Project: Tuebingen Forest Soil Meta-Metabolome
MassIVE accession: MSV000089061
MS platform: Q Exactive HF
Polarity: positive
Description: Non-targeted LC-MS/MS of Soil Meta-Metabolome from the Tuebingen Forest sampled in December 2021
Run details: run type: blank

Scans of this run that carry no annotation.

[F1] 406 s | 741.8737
57.0705 13
59.0498 4
60.9245 4
62.9822 13
74.0970 55
76.9988 4
90.9771 76
95.0858 4
129.9877 99
158.9640 49
197.9754 26
200.9520 6
226.9513 82
265.9332 7
265.9626 100
266.9645 5
303.3297 12
486.1754 4
583.4889 4

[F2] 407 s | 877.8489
74.0970 78
90.9771 59
129.9876 72
134.9690 5
158.9641 48
176.0150 6
197.9744 18
226.9512 85
265.9626 100
303.3200 16
323.8278 6
362.9275 12
395.7147 6
401.9351 16
519.7463 7

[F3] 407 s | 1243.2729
90.9772 28
101.9229 6
116.8688 6
158.9642 39
196.0701 6
217.2747 19
226.9514 100
283.0077 6
303.3394 13
330.6724 6
362.9276 29
430.9142 28
498.9054 8
558.9973 7
566.8898 6
648.4648 7

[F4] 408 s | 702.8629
57.0705 2
59.0499 1
67.0549 2
74.0970 7
89.0604 4
90.9771 73
95.0865 1
129.9879 1
133.0855 2
158.9640 58
159.9661 2
226.9512 100
227.9556 4
228.9550 2
265.9605 1
294.9379 2
303.3351 3
311.2944 1
362.9250 6

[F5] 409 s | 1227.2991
90.9769 1
91.0576 1
158.9642 1
167.0555 1
226.9511 2
265.9618 1
287.0076 1
301.0584 1
303.3378 2
306.8076 1
306.8444 1
307.0591 1
307.0935 1
357.0690 1
358.0688 1
1212.2859 1
1213.2780 1
1227.2996 100

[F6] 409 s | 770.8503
57.0704 3
71.0859 1
74.0970 23
75.1002 2
90.9771 63
105.0011 1
129.9870 2
158.9639 57
159.9673 1
226.9512 100
227.9547 4
228.9561 1
294.9386 5
362.9260 10
430.9080 2
502.2812 1

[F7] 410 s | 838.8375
74.0970 46
75.1004 1
90.9771 47
129.9874 1
158.9640 46
226.9514 100
227.9550 4
265.9612 1
294.9382 5
303.3294 2
362.9262 17
363.9287 1
430.9118 6
516.7189 1
572.8593 1

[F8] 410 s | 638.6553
57.0705 10
61.0765 3
71.0858 3
74.0970 57
75.1000 2
85.1013 2
217.8599 3
217.8857 8
281.2951 21
282.2782 100
283.2591 8
283.2828 14
299.3051 23
300.3076 6
303.3116 2
303.3456 2
309.3253 24
310.3094 85
311.3116 15
327.3367 19
328.3398 5
389.6635 2
565.5680 10
566.5663 5

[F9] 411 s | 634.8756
57.0706 1
74.0970 7
81.0704 1
90.9771 100
91.9802 2
158.9640 73
159.9678 1
226.9513 97
227.9545 3
228.9555 1
281.2937 2
282.2784 9
283.2624 3
294.9388 2
299.3053 2
303.3437 2
309.3259 2
310.3113 9
311.2934 2
327.3364 2
362.9244 3

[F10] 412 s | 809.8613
57.0705 15
62.9824 4
74.0970 100
75.1002 5
90.9771 31
95.0863 2
129.9877 38
158.9639 23
197.9754 12
226.9516 41
265.9622 38
362.9240 3
401.9330 3
571.7293 3

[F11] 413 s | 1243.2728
90.9771 21
158.9640 31
226.9513 100
294.9390 5
303.3318 9
362.9250 29
430.9151 32
498.9028 5
554.3530 5
679.3785 5
715.7463 5

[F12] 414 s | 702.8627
57.0338 1
57.0704 2
67.0548 1
71.0859 2
74.0970 6
89.0601 3
90.9771 70
91.9804 1
129.9873 2
133.0857 2
158.9640 63
159.9673 1
226.9245 2
226.9513 100
227.9552 4
228.9553 2
283.2625 1
294.9395 3
303.3040 1
303.3423 2
362.9253 5

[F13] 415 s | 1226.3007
90.9770 1
91.0581 3
149.0447 1
158.9642 1
167.0555 1
225.0423 1
226.9529 2
227.0409 1
285.0106 2
286.0102 1
287.0061 2
288.0089 1
299.0614 2
300.0621 1
301.0597 2
302.0617 1
303.3420 1
306.8108 1
307.0624 1
355.0681 1
356.0713 1
357.0698 3
358.0685 1
359.0260 1
360.0265 1
361.0251 2
362.0287 1
1226.3009 100

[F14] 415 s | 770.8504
57.0706 5
74.0970 23
75.1002 2
90.9771 61
158.9640 57
159.9671 2
226.9513 100
227.9549 5
228.9546 1
265.9638 2
294.9383 4
303.3371 4
362.9259 9
430.9120 3
720.8575 1

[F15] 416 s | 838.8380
59.0497 2
74.0970 46
75.1001 2
90.9771 49
91.9810 1
158.9641 50
159.9663 1
226.9513 100
226.9729 2
227.9540 4
294.9388 5
303.3191 2
362.9258 17
363.9296 2
430.9145 5

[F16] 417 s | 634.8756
57.0706 1
74.0970 7
90.9771 100
91.9807 1
95.0856 1
158.9640 71
159.9678 2
226.9292 1
226.9513 90
227.9546 4
281.2965 2
282.2792 10
283.2639 3
294.9399 1
299.3061 2
303.3127 1
303.3516 1
309.3257 2
310.3102 9
311.2943 2
327.3380 1
362.9275 2
565.5714 1

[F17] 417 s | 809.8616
57.0706 15
62.9823 4
69.1011 3
74.0970 100
75.1004 5
80.1069 3
90.9771 34
129.9876 44
158.9639 32
197.9752 13
226.9514 45
265.9623 44
270.2532 3
303.3279 12
305.9573 3
363.4416 3
506.3581 3
597.8665 2
610.8841 2

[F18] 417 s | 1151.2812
90.9771 20
91.0576 17
114.0734 4
129.9874 13
158.9638 24
167.0551 9
200.9528 8
225.0418 7
226.0420 5
226.9522 26
247.1369 5
265.9615 16
285.0087 13
286.0089 6
287.0073 5
299.0600 13
300.0614 6
301.0580 6
302.0583 4
357.0686 7
359.0261 8
361.0265 10
362.9252 7
401.9369 4
532.8713 4
781.1668 4
1070.5834 5
1151.2803 100

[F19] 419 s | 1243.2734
90.9713 4
90.9768 25
129.9219 5
158.9640 36
226.9274 8
226.9514 100
294.9381 5
303.3365 13
362.9268 27
430.9157 30
498.9012 7
588.8851 5

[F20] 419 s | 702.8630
57.0705 2
71.0860 1
74.0970 6
89.0603 4
90.9771 72
129.9873 1
133.0860 2
158.9640 63
159.9675 1
226.9513 100
227.9558 4
228.9561 1
265.9612 1
283.2636 1
294.9377 2
303.3156 2
362.9258 5

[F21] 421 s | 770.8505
57.0704 4
59.0498 1
67.0551 1
74.0970 19
75.1002 2
90.9771 62
129.9877 1
158.9640 54
159.9678 1
226.9513 100
227.9547 4
228.9547 1
294.9393 4
303.3402 3
362.9264 10
430.9136 2

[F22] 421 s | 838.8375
59.0498 1
74.0970 36
75.1003 1
90.9771 48
129.9874 2
158.9641 49
226.9513 100
227.9549 4
294.9375 7
303.3459 2
362.9257 17
363.9292 2
430.9136 6
508.6547 1

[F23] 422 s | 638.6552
57.0705 9
61.0767 3
68.0044 2
71.0863 3
74.0970 64
75.1003 3
90.9772 2
97.1022 2
217.9052 6
217.9303 3
281.2947 27
282.2495 1
282.2782 100
283.2606 10
283.2835 14
284.2649 2
299.3050 25
300.3095 4
309.3258 27
310.3090 97
311.3180 19
312.2994 3
327.3362 25
328.3394 7
565.5657 10
566.5627 6
567.5571 2

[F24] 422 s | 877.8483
62.9822 9
74.0970 67
77.0727 5
90.9770 65
129.9877 77
158.9641 50
197.9742 20
198.9570 6
205.9267 5
217.8746 33
226.9513 100
256.8022 6
265.9620 82
266.9652 12
303.3474 6
362.9262 11
401.9355 13
402.9337 5

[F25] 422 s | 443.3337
71.0899 2
73.0290 4
74.0972 11
86.0490 2
90.9770 5
91.0572 3
103.9249 2
106.9503 4
130.9794 2
135.0028 3
443.3342 100

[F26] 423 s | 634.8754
57.0703 2
74.0970 7
90.9771 92
91.9802 2
129.9873 1
158.9640 76
159.9677 2
226.9248 2
226.9512 100
227.9560 3
228.9545 2
281.2952 2
282.2789 10
283.2632 2
294.9380 2
299.3052 2
303.3227 3
309.3264 2
310.3105 8
311.2931 1
327.3369 2
362.9256 2

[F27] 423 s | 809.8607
57.0705 17
59.0497 3
62.9822 6
64.9777 2
74.0970 100
75.1003 3
90.9771 36
129.9875 47
158.9639 27
163.0027 3
197.9745 11
226.9511 44
265.9330 4
265.9624 48
294.9344 3
303.3026 4
303.3459 8
362.9290 3
401.9375 7
560.5845 2
721.0562 3

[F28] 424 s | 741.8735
57.0707 10
59.0499 5
62.9824 9
67.0551 5
68.0138 4
74.0970 41
90.9771 84
129.9877 100
158.9641 60
183.1418 4
186.0135 4
197.9753 28
200.9535 5
217.0600 37
226.9514 71
227.9542 5
265.9619 83
266.9659 6
303.3362 7
480.0988 4
600.9183 4
714.4694 5

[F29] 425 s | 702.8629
57.0705 1
71.0860 2
74.0971 6
89.0605 3
90.9771 71
129.9877 1
133.0861 1
158.9640 61
159.9676 2
160.9681 1
226.9514 100
227.9550 5
228.9556 2
283.2622 1
294.9395 2
303.3039 1
303.3402 2
362.9251 5

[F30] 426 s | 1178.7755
90.9771 23
129.9875 2
158.9641 37
202.8703 1
226.9513 100
227.9551 3
265.9618 3
294.9377 5
342.9215 2
362.8811 2
362.9265 26
430.9136 27
498.8989 6
566.8824 4
634.8745 1
801.3849 2
1102.8837 2

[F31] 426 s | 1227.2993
91.0575 1
158.9642 1
167.0552 1
226.9529 1
285.0096 1
287.0077 1
301.0602 1
303.3127 1
306.8065 1
307.0572 1
357.0707 1
361.0291 1
362.9258 1
1212.2714 1
1213.2800 1
1227.3002 100

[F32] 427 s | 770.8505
57.0706 3
74.0971 16
75.1001 1
90.9771 64
158.9641 57
226.9514 100
227.9548 4
228.9564 1
265.9620 1
294.9391 4
362.9261 11
430.9130 2

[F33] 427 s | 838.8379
74.0970 32
75.1001 2
90.9771 54
91.9802 1
129.9874 2
158.9641 51
159.9668 1
226.9513 100
227.9550 2
228.9545 1
294.9396 5
303.3115 2
303.3480 1
362.9261 18
430.9138 6

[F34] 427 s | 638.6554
57.0706 10
69.0703 2
71.0861 2
74.0970 61
75.1001 3
81.0702 3
85.1014 3
97.1015 2
135.8340 2
217.8587 4
217.8851 7
281.2628 2
281.2950 26
282.2784 99
283.2570 6
283.2819 17
284.2629 3
299.3054 26
300.3094 4
303.3190 2
309.3261 26
310.3097 100
311.3108 15
312.3139 2
327.3366 25
328.3383 7
565.5649 9
566.5682 5

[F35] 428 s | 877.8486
62.9825 7
66.0950 5
74.0970 64
90.9770 58
129.9877 68
158.9640 44
197.9745 14
200.9514 7
224.8301 6
226.9270 8
226.9511 86
265.9623 100
266.9653 6
341.0259 5
362.9267 13
401.9344 13
554.4663 6
671.5805 5

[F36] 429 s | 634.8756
57.0705 2
74.0971 7
90.9771 100
91.9806 1
158.9641 73
159.9677 2
226.9514 96
227.9538 4
228.9556 2
281.2955 2
282.2791 9
283.2623 2
294.9387 2
299.3055 2
303.3249 3
309.2816 1
309.3257 2
310.3098 9
311.2941 2
327.3369 2
362.9248 2

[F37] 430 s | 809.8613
57.0706 13
62.9822 5
74.0970 100
75.1002 4
90.9771 36
129.9877 50
130.9913 3
158.9641 31
197.9738 11
198.9576 3
219.7741 6
219.7978 10
226.9514 50
265.9620 56
303.3448 3
362.9247 3
401.9344 5

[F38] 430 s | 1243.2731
90.9771 23
113.9500 3
158.9641 29
226.9512 100
303.3299 7
362.9248 27
404.8362 4
404.8930 4
430.9128 25
498.9032 8
566.8823 6

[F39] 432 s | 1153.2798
88.0358 2
90.9772 9
124.0306 3
128.1391 4
135.0030 3
158.9646 7
200.9529 3
226.9513 12
270.9783 3
301.0585 3
303.3353 5
336.9316 2
844.8401 2
1153.2811 100

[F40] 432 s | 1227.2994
90.9770 1
91.0579 1
158.9644 1
225.0432 1
226.9507 2
285.0097 1
286.0112 1
287.0072 1
299.0624 1
300.0651 1
301.0602 1
303.3335 1
306.8094 1
307.0598 1
356.0717 1
357.0685 1
358.0682 1
361.0277 1
362.0257 1
1212.2677 1
1227.2999 100

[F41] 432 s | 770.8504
57.0707 3
74.0970 16
75.1003 2
90.9771 58
91.9808 1
129.9880 1
158.9641 56
159.9676 2
226.9514 100
227.0060 1
227.9554 4
228.9565 1
294.9388 4
362.9257 11
430.9117 1

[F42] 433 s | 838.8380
74.0971 32
75.1003 1
90.9771 47
129.9876 2
158.9641 50
159.9666 1
226.9515 100
227.9547 3
228.9562 1
265.9637 1
294.9392 5
303.3325 2
362.9261 15
363.9301 1
430.9131 5

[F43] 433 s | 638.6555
57.0706 10
61.0766 3
69.0705 2
71.0862 2
74.0970 58
75.1004 3
90.9771 2
95.0858 2
132.8995 2
281.2947 24
282.2274 2
282.2784 100
283.2592 6
283.2825 14
284.2651 3
299.3057 27
300.3080 6
303.3400 3
309.3259 25
310.3095 100
311.3181 18
312.2963 2
327.3371 24
328.3386 7
432.8835 1
565.5645 9
566.5707 6
567.5598 1

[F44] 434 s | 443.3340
73.0288 4
73.0476 2
74.0971 13
89.0727 2
90.9770 5
106.9509 3
135.0024 4
174.9378 2
192.1760 2
415.3055 2
443.3342 100

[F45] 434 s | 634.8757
57.0706 1
74.0969 7
81.0704 1
90.9770 100
91.9804 1
95.0857 1
129.9875 1
158.9640 76
159.9674 2
226.9512 95
227.9542 4
228.9553 2
281.2946 3
282.2792 10
283.2637 2
294.9385 2
299.3059 2
303.3368 2
309.2788 1
309.3250 2
310.3103 10
311.2930 1
327.3375 2
362.9256 2
565.5656 1

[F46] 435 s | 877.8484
62.9825 7
74.0970 66
90.9771 61
129.9876 71
158.9639 62
197.9741 21
198.9561 6
200.9509 5
226.9513 100
265.9621 96
294.9381 5
341.3515 4
362.9242 10
401.9374 16
677.9233 4
702.3464 4

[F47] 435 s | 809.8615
57.0706 11
62.9822 6
71.0862 2
74.0970 100
81.0703 2
90.9771 39
95.0859 3
129.9878 46
151.8336 2
158.9642 30
191.0491 3
196.7718 2
197.9736 9
197.9924 2
226.9280 3
226.9515 47
265.9627 47
266.9661 4
303.3168 7
721.2723 3
777.9601 3

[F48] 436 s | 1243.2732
90.9770 25
158.9643 35
171.1340 4
216.8827 22
216.9091 11
226.9514 100
226.9760 3
294.9381 4
303.3392 6
362.9269 29
430.9124 34
498.9012 8
566.8866 6

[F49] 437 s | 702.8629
57.0706 1
74.0969 3
89.0602 3
90.9771 70
129.9880 1
133.0863 1
158.9640 60
159.9682 1
226.9513 100
227.9550 5
228.9561 1
294.9392 2
362.9272 4

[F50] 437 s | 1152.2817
90.9771 8
91.0578 4
128.0280 5
128.1381 7
128.1479 3
129.9874 3
135.0031 4
158.9644 9
200.9512 3
226.9512 19
256.8166 3
265.9619 3
270.9765 4
285.0099 3
287.0078 3
299.0620 4
300.0633 3
301.0610 3
303.3253 3
355.0733 4
356.0706 3
359.0287 3
362.9275 5
520.6380 3
637.5274 2
668.4529 2
1152.2810 100

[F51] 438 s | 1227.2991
90.9770 1
91.0576 1
158.9644 1
226.9516 2
285.0104 1
287.0063 1
299.0624 1
301.0585 1
303.3383 1
306.8076 1
307.0573 1
307.0976 1
307.3123 1
355.0712 1
357.0674 1
361.0275 1
362.0272 1
430.9166 1
1212.2725 1
1227.2994 100
